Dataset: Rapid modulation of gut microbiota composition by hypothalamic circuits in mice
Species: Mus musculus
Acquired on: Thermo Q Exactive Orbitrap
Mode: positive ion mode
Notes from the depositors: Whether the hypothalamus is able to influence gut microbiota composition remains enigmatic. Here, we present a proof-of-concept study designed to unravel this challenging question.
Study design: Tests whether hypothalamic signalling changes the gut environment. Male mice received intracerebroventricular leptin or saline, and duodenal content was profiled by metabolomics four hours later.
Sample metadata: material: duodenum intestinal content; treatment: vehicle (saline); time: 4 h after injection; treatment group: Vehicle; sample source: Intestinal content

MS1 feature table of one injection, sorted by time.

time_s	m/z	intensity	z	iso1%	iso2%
1246	209.0426	3.8e4	-	-	-
1246	295.2263	3.7e4	-	-	-
1249	79.9898	5.8e5	-	-	-
1249	106.0458	1.3e5	-	-	-
1249	155.0925	6.7e4	-	-	-
1249	396.3103	5.0e4	-	-	-
1252	81.0425	1.0e5	-	-	-
1252	147.9836	3.8e4	-	-	-
1256	144.9821	1.2e6	-	-	-
1256	130.1590	9.0e5	-	-	-
1256	426.3209	6.3e4	-	-	-
1259	137.0458	1.9e6	-	-	-
1259	121.0648	2.9e5	-	-	-
1259	118.0662	1.9e5	-	-	-
1259	110.0600	1.0e5	-	-	-
1259	231.1701	4.6e4	-	-	-
1259	121.0841	4.2e4	-	-	-
1259	114.1276	3.8e4	-	-	-
1259	213.1233	3.6e4	-	-	-
1259	174.1124	3.5e4	-	-	-
1259	164.1070	3.5e4	-	-	-
1259	140.1069	3.5e4	-	-	-
1275	88.0757	9.7e5	-	-	-
1275	141.1134	4.8e5	-	-	-
1275	159.1128	3.7e4	-	-	-
1275	142.9385	3.2e4	-	-	-
1291	144.9821	1.2e6	-	-	-
1291	88.0757	9.9e5	-	-	-
1291	69.0449	1.6e5	-	-	-
1291	168.1230	1.6e5	-	-	-
1291	110.0600	1.0e5	-	-	-
1291	662.5709	4.7e4	-	-	-
1291	131.1292	4.4e4	-	-	-
1304	130.1590	7.8e5	-	-	-
1307	72.0809	1.6e6	1	4	-
1307	144.9821	1.0e6	-	-	-
1307	104.0706	1.0e6	-	-	-
1307	111.0896	6.7e4	-	-	-
1307	90.1043	3.4e4	-	-	-
1310	150.0583	8.8e5	-	-	-
